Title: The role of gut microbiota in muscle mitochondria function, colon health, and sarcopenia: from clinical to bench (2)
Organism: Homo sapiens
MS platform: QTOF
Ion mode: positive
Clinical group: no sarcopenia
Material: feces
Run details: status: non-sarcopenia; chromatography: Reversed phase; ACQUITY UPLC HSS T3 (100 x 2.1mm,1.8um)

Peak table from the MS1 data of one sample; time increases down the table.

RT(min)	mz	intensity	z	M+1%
1.89	154.0	8.6e2	-	-
1.89	332.0	4.3e2	-	-
1.89	209.1	3.8e2	-	-
1.89	155.0	3.3e2	-	-
1.90	249.1	7.4e2	-	-
1.90	288.1	5.9e2	-	-
1.90	349.1	4.9e2	-	-
1.90	186.0	3.9e2	-	-
1.90	225.1	3.4e2	-	-
1.90	158.1	3.1e2	-	-
1.91	141.0	7.9e2	-	-
1.91	129.0	2.7e2	-	-
1.91	143.0	1.2e3	-	-
1.91	229.2	8.9e2	-	-
1.91	108.0	3.0e2	-	-
1.92	238.1	1.7e3	-	-
1.92	266.1	1.0e3	-	-
1.92	221.1	4.2e2	-	-
1.93	258.2	1.9e3	-	-
1.93	277.1	9.0e2	-	-
1.93	255.1	7.6e2	-	-
1.93	290.2	4.8e2	-	-
1.93	304.2	2.6e2	-	-
1.94	237.1	7.8e2	-	-
1.94	398.1	4.5e2	-	-
1.95	276.1	3.8e2	-	-
1.96	281.1	1.6e3	1	25
1.96	69.5	1.6e3	-	-
1.96	214.0	1.5e3	-	-
1.96	182.1	1.1e3	-	-
1.96	138.0	9.8e2	-	-
1.96	399.2	8.2e2	-	-
1.96	188.0	4.4e2	-	-
1.96	356.0	4.2e2	-	-
1.96	431.0	4.1e2	-	-
1.96	98.5	3.7e2	-	-
1.96	348.1	3.4e2	-	-
1.96	201.0	1.3e3	-	-
1.96	280.0	1.1e3	-	-
1.96	213.0	1.1e3	-	-
1.96	300.1	8.6e2	-	-
1.96	372.1	7.9e2	-	-
1.96	312.1	7.3e2	-	-
1.96	396.2	6.3e2	-	-
1.96	84.1	6.0e2	-	-
1.96	380.2	5.9e2	-	-
1.96	295.0	5.8e2	-	-
1.96	389.0	5.3e2	-	-
1.96	119.0	5.3e2	-	-
1.96	313.1	5.0e2	-	-
1.96	383.2	4.7e2	-	-
1.96	90.0	4.7e2	-	-
1.96	55.0	4.4e2	-	-
1.96	284.1	4.2e2	-	-
1.96	373.0	3.8e2	-	-
1.97	282.2	1.9e3	-	-
1.97	113.0	5.8e2	-	-
1.97	390.7	3.8e2	-	-
1.98	239.1	1.4e3	-	-
1.98	184.1	6.7e2	-	-
1.98	311.1	5.5e2	-	-
1.98	567.3	4.8e2	-	-
1.98	260.1	4.1e2	-	-
1.99	194.1	1.2e3	-	-
1.99	83.0	8.4e2	-	-
1.99	269.1	4.7e2	-	-
1.99	317.2	4.3e2	-	-
1.99	169.1	4.1e2	-	-
2.00	159.1	1.9e3	-	-
2.00	142.1	1.3e3	-	-
2.00	244.1	6.3e2	-	-
2.01	260.2	4.8e2	-	-
2.01	142.1	1.5e3	-	-
2.01	341.1	6.6e2	-	-
2.01	209.1	5.6e2	-	-
2.01	190.0	5.5e2	-	-
2.01	252.1	4.3e2	-	-
2.02	173.2	1.7e3	-	-
2.02	227.1	1.3e3	-	-
2.02	136.1	4.9e2	-	-
2.02	158.1	3.5e2	-	-
2.02	290.2	3.3e2	-	-
2.03	277.2	5.4e2	-	-
2.03	118.1	4.6e2	-	-
2.03	138.1	4.2e2	-	-
2.03	89.1	4.1e2	-	-
2.03	223.1	3.6e2	-	-
2.03	91.1	2.9e2	-	-
2.04	261.1	1.4e3	-	-
2.04	71.0	8.6e2	-	-
2.04	171.0	7.5e2	-	-
2.04	332.2	4.7e2	-	-
2.04	169.1	4.7e2	-	-
2.04	347.2	2.5e2	-	-
2.05	252.0	3.7e2	-	-
2.06	258.1	1.5e3	-	-
2.06	185.2	1.3e3	-	-
2.06	160.1	1.2e3	-	-
2.06	143.0	1.1e3	-	-
2.06	84.1	9.7e2	-	-
2.06	69.0	7.2e2	-	-
2.06	128.1	5.1e2	-	-
2.06	104.1	4.2e2	-	-
2.06	186.1	4.0e2	-	-
2.06	359.3	3.4e2	-	-
2.06	146.1	1.4e3	-	-
2.06	202.1	1.1e3	-	-
2.06	90.1	6.9e2	-	-
2.06	273.2	4.2e2	-	-
2.06	112.0	3.5e2	-	-
2.07	125.0	4.6e2	-	-
2.08	236.1	8.6e2	-	-
2.08	144.1	5.2e2	-	-
2.08	391.2	3.5e2	-	-
2.08	161.0	3.0e2	-	-
2.09	224.1	6.6e2	-	-
2.09	234.1	6.5e2	-	-
2.09	81.0	4.9e2	-	-
2.09	169.1	4.3e2	-	-
2.09	348.2	4.1e2	-	-
2.09	91.0	3.6e2	-	-
2.10	95.0	4.8e2	-	-
2.10	77.0	2.7e2	-	-
2.11	196.1	7.1e2	-	-
2.11	204.1	5.4e2	-	-
2.11	191.0	4.8e2	-	-
2.11	81.1	4.3e2	-	-
2.11	137.1	4.3e2	-	-
2.11	157.1	4.2e2	-	-
2.11	339.0	3.4e2	-	-
2.11	158.0	3.1e2	-	-
2.11	179.1	2.6e2	-	-
2.11	409.1	9.3e2	-	-
2.11	312.2	9.2e2	-	-
2.11	457.1	7.0e2	-	-
2.11	125.0	4.7e2	-	-
2.11	93.1	3.4e2	-	-
2.12	302.2	4.2e2	-	-
2.12	127.1	3.6e2	-	-
2.13	247.1	7.2e2	-	-
2.13	159.1	6.2e2	-	-
2.13	85.0	4.4e2	-	-
2.13	81.0	3.8e2	-	-
2.14	143.0	1.2e3	-	-
2.14	271.1	1.0e3	-	-
2.14	311.1	6.4e2	-	-
2.14	293.1	6.1e2	-	-
2.14	306.1	4.4e2	-	-
2.14	127.0	4.1e2	-	-
2.14	91.0	3.8e2	-	-
2.14	273.2	2.7e2	-	-
2.14	193.1	2.6e2	-	-
2.15	237.2	1.7e3	-	-
2.15	155.1	4.1e2	-	-
2.15	286.1	4.1e2	-	-
2.15	172.0	3.0e2	-	-
2.15	138.1	2.7e2	-	-
2.16	206.1	2.0e3	-	-
2.16	268.1	7.7e2	-	-
2.16	334.2	5.8e2	-	-
2.16	181.1	5.7e2	-	-
2.16	213.1	4.9e2	-	-
2.16	97.1	4.0e2	-	-
2.16	70.0	6.7e2	-	-
2.16	287.1	3.2e2	-	-
2.17	253.2	1.2e3	-	-
2.17	153.1	7.5e2	-	-
2.17	213.1	7.1e2	-	-
2.17	244.1	6.4e2	-	-
2.17	169.1	5.6e2	-	-
2.17	294.1	4.9e2	-	-
2.17	318.2	3.8e2	-	-
2.18	72.1	2.1e3	-	-
2.18	238.1	4.9e2	-	-
2.18	81.1	4.7e2	-	-
2.18	219.0	3.6e2	-	-
2.18	218.1	3.3e2	-	-
2.19	156.1	2.2e3	-	-
2.19	452.2	6.5e2	-	-
2.19	211.1	3.9e2	-	-
2.20	84.1	6.8e2	-	-
2.20	191.0	5.1e2	-	-
2.20	304.2	4.7e2	-	-
2.20	348.2	3.5e2	-	-
2.20	216.0	3.1e2	-	-
2.21	125.0	4.4e2	-	-
2.21	91.1	3.2e2	-	-
2.21	193.1	3.2e2	-	-
2.21	194.0	1.1e3	-	-
2.21	225.1	1.1e3	-	-
2.21	137.1	4.9e2	-	-
2.21	309.2	4.6e2	-	-
2.21	331.2	3.5e2	-	-
2.21	332.2	2.8e2	-	-
2.22	284.2	8.0e2	-	-
2.22	112.1	5.3e2	-	-
2.22	179.1	4.7e2	-	-
2.22	139.1	4.4e2	-	-
2.22	197.1	3.9e2	-	-
2.22	274.2	3.5e2	-	-
2.22	141.1	3.5e2	-	-
2.22	74.9	2.7e2	-	-
2.23	295.2	1.1e3	-	-
2.23	254.2	8.9e2	-	-
2.23	95.1	7.1e2	-	-
2.23	116.1	7.1e2	-	-
2.23	151.1	4.3e2	-	-
2.23	251.1	3.8e2	-	-
2.23	195.1	3.4e2	-	-
2.23	255.1	3.4e2	-	-
2.23	78.0	2.8e2	-	-
2.23	87.0	2.8e2	-	-
2.24	409.1	1.6e3	-	-
2.24	230.1	9.8e2	-	-
2.24	288.2	8.1e2	-	-
2.25	170.1	1.3e3	-	-
2.25	267.1	1.2e3	-	-
2.25	237.1	1.0e3	-	-
2.25	131.1	7.4e2	-	-
2.25	267.1	6.7e2	-	-
2.25	114.1	5.8e2	-	-
2.25	204.1	5.7e2	-	-
2.25	302.2	4.1e2	-	-
2.26	207.1	8.9e2	-	-
2.26	126.1	8.6e2	-	-
2.26	134.1	5.8e2	-	-
2.26	114.5	7.8e2	-	-
2.26	321.0	7.5e2	-	-
2.26	287.0	4.1e2	-	-
2.26	144.0	3.5e2	-	-
2.27	190.0	1.7e3	-	-
2.27	246.0	1.7e3	-	-
2.27	144.0	7.9e2	-	-
2.27	161.0	5.0e2	-	-
2.27	408.2	4.9e2	-	-
2.27	123.5	4.6e2	-	-
2.27	148.0	4.2e2	-	-
2.28	225.1	1.9e3	-	-
2.28	285.1	5.0e2	-	-
2.28	415.3	4.6e2	-	-
2.28	100.5	3.8e2	-	-
2.29	259.2	6.0e2	-	-
2.29	69.1	5.2e2	-	-
2.30	417.2	3.8e2	-	-
2.30	125.0	3.1e2	-	-
2.31	230.2	5.5e2	-	-
2.31	272.2	4.6e2	-	-
2.31	142.1	3.5e2	-	-
2.31	313.2	3.4e2	-	-
2.31	336.2	3.1e2	-	-
2.31	78.0	2.3e2	-	-
2.31	77.0	1.3e3	-	-
2.31	181.1	1.0e3	-	-
2.31	138.1	9.0e2	-	-
2.31	253.1	7.9e2	-	-
2.31	103.1	7.8e2	-	-
2.31	318.2	4.5e2	-	-
2.32	79.1	1.2e3	-	-
2.32	192.1	1.1e3	-	-
2.32	371.2	1.0e3	-	-
2.32	125.0	4.7e2	-	-
2.32	81.0	3.5e2	-	-
2.32	362.2	3.0e2	-	-
2.33	197.1	2.0e3	-	-
2.33	274.2	1.5e3	-	-
2.33	214.1	7.3e2	-	-
2.33	81.0	4.6e2	-	-
2.33	197.1	4.0e2	-	-
2.34	187.2	1.3e3	-	-
2.34	314.1	7.3e2	-	-
2.34	153.1	7.0e2	-	-
2.34	132.1	6.3e2	-	-
2.34	384.2	5.0e2	-	-
2.34	127.0	4.3e2	-	-
2.35	174.1	1.7e3	-	-
2.35	368.2	1.3e3	-	-
2.35	250.1	9.3e2	-	-
2.35	203.1	8.5e2	-	-
2.35	295.2	5.1e2	-	-
2.35	218.1	8.7e2	-	-
2.35	150.1	6.5e2	-	-
2.35	245.2	6.2e2	-	-
2.35	164.1	4.7e2	-	-
2.35	165.1	4.4e2	-	-
2.35	237.2	3.9e2	-	-
2.35	390.2	3.9e2	-	-
2.35	195.1	3.4e2	-	-
2.35	260.0	2.6e2	-	-
2.36	191.1	1.6e3	-	-
2.36	163.1	4.6e2	-	-
2.36	151.1	3.3e2	-	-
2.37	226.1	7.0e2	-	-
2.38	245.2	1.9e3	-	-
2.38	277.1	1.9e3	-	-
2.38	146.1	1.5e3	-	-
2.38	425.2	1.3e3	-	-
2.38	267.1	8.9e2	-	-
2.38	144.1	7.8e2	-	-
2.38	159.1	7.6e2	-	-
2.38	359.2	6.5e2	-	-
2.38	227.1	3.9e2	-	-
2.38	264.1	3.6e2	-	-
2.39	256.2	1.8e3	-	-
2.39	89.1	5.8e2	-	-
2.39	133.1	4.8e2	-	-
2.39	227.1	3.8e2	-	-
2.40	146.1	1.7e3	-	-
2.40	72.1	8.5e2	-	-
2.40	293.1	6.6e2	-	-
2.40	130.1	5.6e2	-	-
2.40	81.1	5.3e2	-	-
2.40	61.5	3.4e2	-	-
2.40	138.1	1.6e3	-	-
2.40	221.1	6.4e2	-	-
2.40	185.0	5.9e2	-	-
2.40	253.2	4.8e2	-	-
2.40	112.0	3.4e2	-	-
2.40	171.1	3.1e2	-	-
2.40	101.0	3.0e2	-	-
2.41	181.1	1.7e3	1	18
2.41	367.1	6.5e2	-	-
2.41	234.1	5.8e2	-	-
2.41	401.2	4.9e2	-	-
2.41	195.1	4.9e2	-	-
2.41	127.1	4.3e2	-	-
2.41	111.0	3.9e2	-	-
2.42	233.1	6.4e2	-	-
2.42	91.1	5.8e2	-	-
2.42	139.1	4.5e2	-	-
2.42	57.0	3.3e2	-	-
2.42	74.9	3.1e2	-	-
2.42	165.1	3.0e2	-	-
2.43	420.3	1.6e3	1	28
2.43	143.0	1.2e3	-	-
2.43	118.1	7.1e2	-	-
2.43	155.0	5.6e2	-	-
2.43	167.1	3.1e2	-	-
2.44	279.2	9.6e2	-	-
2.44	153.1	7.6e2	-	-
2.44	199.1	5.7e2	-	-
2.44	119.1	5.6e2	-	-
2.44	263.1	4.8e2	-	-
2.44	207.1	4.3e2	-	-
2.44	113.1	3.9e2	-	-
2.44	272.9	3.6e2	-	-
2.44	335.1	3.5e2	-	-
2.44	225.1	3.0e2	-	-
2.45	347.1	8.3e2	-	-
2.45	127.1	5.6e2	-	-
2.45	97.0	5.2e2	-	-
2.45	130.1	3.0e2	-	-
2.45	251.1	1.9e3	-	-
2.45	271.1	1.0e3	-	-
2.45	211.1	9.1e2	-	-
2.45	137.1	8.1e2	-	-
2.45	213.1	5.3e2	-	-
2.45	288.2	4.7e2	-	-
2.45	77.0	4.7e2	-	-
2.46	81.0	5.8e2	-	-
2.46	125.0	4.3e2	-	-
2.46	261.1	4.1e2	-	-
2.46	171.1	3.2e2	-	-
2.46	237.2	3.0e2	-	-
2.46	114.1	2.8e2	-	-
2.47	181.1	1.6e3	-	-
2.47	232.1	6.6e2	-	-
2.47	191.0	3.9e2	-	-
2.47	182.1	3.9e2	-	-
2.47	255.1	3.0e2	-	-
2.48	345.1	1.7e3	-	-
2.48	144.0	1.1e3	-	-
2.48	231.2	9.2e2	-	-
2.49	241.1	4.9e2	-	-
2.49	295.1	4.3e2	-	-
2.49	192.1	4.2e2	-	-
2.50	191.0	4.9e2	-	-
2.50	458.2	4.1e2	-	-
2.50	466.2	1.9e3	1	26
2.50	153.1	1.1e3	-	-
2.50	412.3	6.1e2	-	-
2.50	103.1	5.5e2	-	-
2.50	309.1	5.2e2	-	-
2.51	312.2	6.0e2	-	-
2.51	295.2	5.3e2	-	-
2.52	265.1	1.1e3	-	-
2.52	81.1	6.8e2	-	-
2.52	258.2	5.9e2	-	-
2.52	217.2	3.9e2	-	-
2.53	143.0	1.0e3	-	-
2.53	196.1	6.8e2	-	-
2.53	174.1	6.1e2	-	-
2.53	225.1	3.7e2	-	-
2.53	136.1	3.0e2	-	-
2.53	178.1	3.0e2	-	-
2.54	292.2	6.6e2	-	-
2.54	97.0	4.7e2	-	-
2.55	160.1	1.1e3	-	-
2.55	239.1	5.7e2	-	-
2.55	263.0	5.2e2	-	-
2.55	263.1	4.9e2	-	-
